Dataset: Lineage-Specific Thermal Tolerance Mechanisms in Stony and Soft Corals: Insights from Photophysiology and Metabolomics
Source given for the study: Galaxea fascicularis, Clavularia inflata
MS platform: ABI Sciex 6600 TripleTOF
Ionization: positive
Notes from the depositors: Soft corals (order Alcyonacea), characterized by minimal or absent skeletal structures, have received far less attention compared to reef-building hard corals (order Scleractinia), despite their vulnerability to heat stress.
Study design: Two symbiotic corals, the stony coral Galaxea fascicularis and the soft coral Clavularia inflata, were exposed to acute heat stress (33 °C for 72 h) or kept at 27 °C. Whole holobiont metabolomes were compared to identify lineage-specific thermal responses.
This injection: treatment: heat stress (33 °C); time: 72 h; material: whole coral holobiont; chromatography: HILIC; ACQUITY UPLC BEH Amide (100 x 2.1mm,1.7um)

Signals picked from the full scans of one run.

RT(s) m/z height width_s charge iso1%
72 600.436 1.2e6 7 - -
72 787.465 1.1e6 11 - -
72 404.288 9.5e5 6 - -
72 598.429 9.9e6 14 - -
72 593.276 5.9e6 5 1 43
72 785.528 2.6e6 12 - -
72 306.134 2.5e6 7 - -
72 539.289 2.0e6 15 - -
72 355.150 2.0e6 5 - -
72 614.402 1.6e6 15 - -
72 534.489 1.5e6 11 - -
72 399.140 1.3e6 11 - -
72 180.113 1.1e6 30 - -
72 590.463 9.5e5 9 - -
73 290.211 5.9e6 20 1 18
73 377.269 2.9e6 10 - -
73 783.511 2.6e6 13 - -
73 390.358 1.2e6 7 - -
73 416.280 1.1e6 11 - -
74 576.447 1.2e7 13 1 37
74 346.332 7.6e6 7 1 21
74 394.259 3.0e6 11 1 29
74 97.068 2.7e6 8 - -
74 239.149 1.3e6 10 - -
74 168.113 9.9e5 11 - -
74 889.602 9.9e5 5 - -
74 97.179 8.8e5 18 - -
74 152.093 8.4e5 5 - -
74 599.434 3.7e6 13 - -
74 164.093 3.5e6 50 - -
74 759.596 1.8e6 11 - -
74 285.242 1.3e6 15 - -
74 288.290 1.3e6 7 - -
74 786.622 1.2e6 7 - -
75 154.123 3.5e6 96 - -
75 508.327 1.7e6 7 - -
75 585.417 1.2e6 14 - -
75 263.237 1.1e6 7 - -
75 220.118 7.9e5 4 - -
76 110.071 1.2e7 38 - -
76 277.180 3.8e6 6 - -
76 760.607 3.0e6 9 1 44
76 521.457 2.0e6 13 1 41
76 125.090 1.1e6 67 - -
76 579.188 1.0e6 8 - -
76 267.211 9.6e5 5 - -
76 256.263 7.7e6 8 1 17
76 758.593 4.1e6 11 - -
76 99.067 3.2e6 74 - -
76 272.258 2.1e6 9 - -
76 288.253 1.3e6 6 - -
76 273.185 9.3e5 13 - -
77 400.415 1.0e7 8 1 27
77 562.431 4.0e6 13 1 40
77 230.248 1.5e6 11 - -
77 515.319 9.8e5 8 - -
77 337.274 8.2e5 9 - -
78 756.577 2.0e6 20 - -
78 523.472 1.9e6 13 - -
78 183.117 1.2e6 5 - -
78 120.081 9.4e5 7 - -
78 74.097 8.1e5 14 - -
78 98.071 1.2e7 101 - -
78 109.076 1.1e7 74 - -
78 95.061 8.9e6 97 - -
78 111.092 6.6e6 73 - -
78 123.092 6.5e6 81 - -
78 134.071 4.8e6 78 - -
78 784.524 4.6e6 13 - -
78 162.103 4.4e6 100 - -
78 148.087 4.0e6 78 - -
78 584.414 3.9e6 14 - -
78 138.103 3.6e6 100 - -
78 85.076 3.5e6 102 - -
78 175.098 3.4e6 98 - -
78 174.103 3.2e6 58 - -
78 82.065 3.2e6 98 - -
78 122.097 3.1e6 95 - -
78 135.067 2.9e6 77 - -
78 764.640 2.9e6 7 1 56
78 137.107 2.5e6 91 - -
78 125.107 2.2e6 43 - -
78 147.092 2.0e6 71 - -
78 164.118 2.0e6 60 - -
78 199.098 2.0e6 79 - -
78 188.118 1.8e6 55 - -
78 152.082 1.5e6 92 - -
78 164.082 1.5e6 90 - -
78 191.129 1.5e6 57 - -
78 88.956 1.3e6 5 - -
78 398.399 1.3e6 7 - -
78 75.055 1.3e6 55 - -
78 227.129 1.2e6 16 - -
78 165.139 1.0e6 51 - -
78 179.093 9.8e5 34 - -
78 300.290 9.7e5 9 - -
78 239.129 9.5e5 8 - -
78 190.071 9.4e5 7 - -
78 145.076 9.2e5 11 - -
78 191.093 9.1e5 9 - -
